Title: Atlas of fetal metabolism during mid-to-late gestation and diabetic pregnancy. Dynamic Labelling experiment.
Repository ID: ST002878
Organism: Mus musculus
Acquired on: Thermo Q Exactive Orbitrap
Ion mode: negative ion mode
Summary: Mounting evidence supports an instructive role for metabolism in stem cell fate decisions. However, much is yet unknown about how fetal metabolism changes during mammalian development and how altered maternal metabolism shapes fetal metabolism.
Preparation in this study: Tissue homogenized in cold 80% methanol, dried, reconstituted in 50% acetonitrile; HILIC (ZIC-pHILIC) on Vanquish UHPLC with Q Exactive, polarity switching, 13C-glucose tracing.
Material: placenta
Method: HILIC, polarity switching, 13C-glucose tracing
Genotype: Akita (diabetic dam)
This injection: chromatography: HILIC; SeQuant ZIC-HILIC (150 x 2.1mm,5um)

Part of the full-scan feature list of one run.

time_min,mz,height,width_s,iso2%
18.76,272.9286,7.6e3,23,-
18.81,525.9708,1.2e4,178,-
18.81,105.0541,9.5e3,29,-
18.81,469.9759,9.0e3,46,-
18.81,260.1280,9.0e3,69,-
18.81,174.9606,8.2e3,23,-
18.87,485.8768,1.9e4,85,-
18.87,192.0215,1.7e4,246,-
18.87,507.9602,1.6e4,289,-
18.87,492.8604,1.0e4,151,-
18.87,430.8710,8.7e3,63,-
18.92,232.9356,1.2e5,409,-
18.92,392.8615,8.0e4,486,-
18.92,276.9425,1.3e4,366,-
18.92,652.7575,1.3e4,409,-
18.92,389.8895,9.8e3,72,-
18.92,570.8090,9.7e3,76,-
18.98,414.8432,7.9e4,502,-
18.98,488.8609,3.2e4,329,-
18.98,392.8328,2.2e4,506,-
18.98,630.7755,2.1e4,359,-
18.98,466.8666,1.9e4,85,-
18.98,354.9016,1.9e4,386,-
18.98,740.8025,1.1e4,33,-
19.03,484.8772,7.4e4,89,-
19.03,430.8579,2.6e4,266,-
19.03,430.8166,1.4e4,406,-
19.03,358.8787,1.2e4,79,-
19.03,133.0126,1.1e4,122,-
19.03,262.1437,9.9e3,29,-
19.03,248.0784,8.0e3,62,-
19.09,191.0182,1.1e5,250,-
19.09,388.8900,4.9e4,230,-
19.09,526.8456,2.1e4,253,-
19.09,486.8744,1.6e4,92,-
19.09,291.1987,1.2e4,704,-
19.09,205.1583,1.1e4,102,-
19.09,172.9911,9.4e3,53,-
19.14,111.0072,2.7e4,269,-
19.14,432.8964,1.8e4,359,-
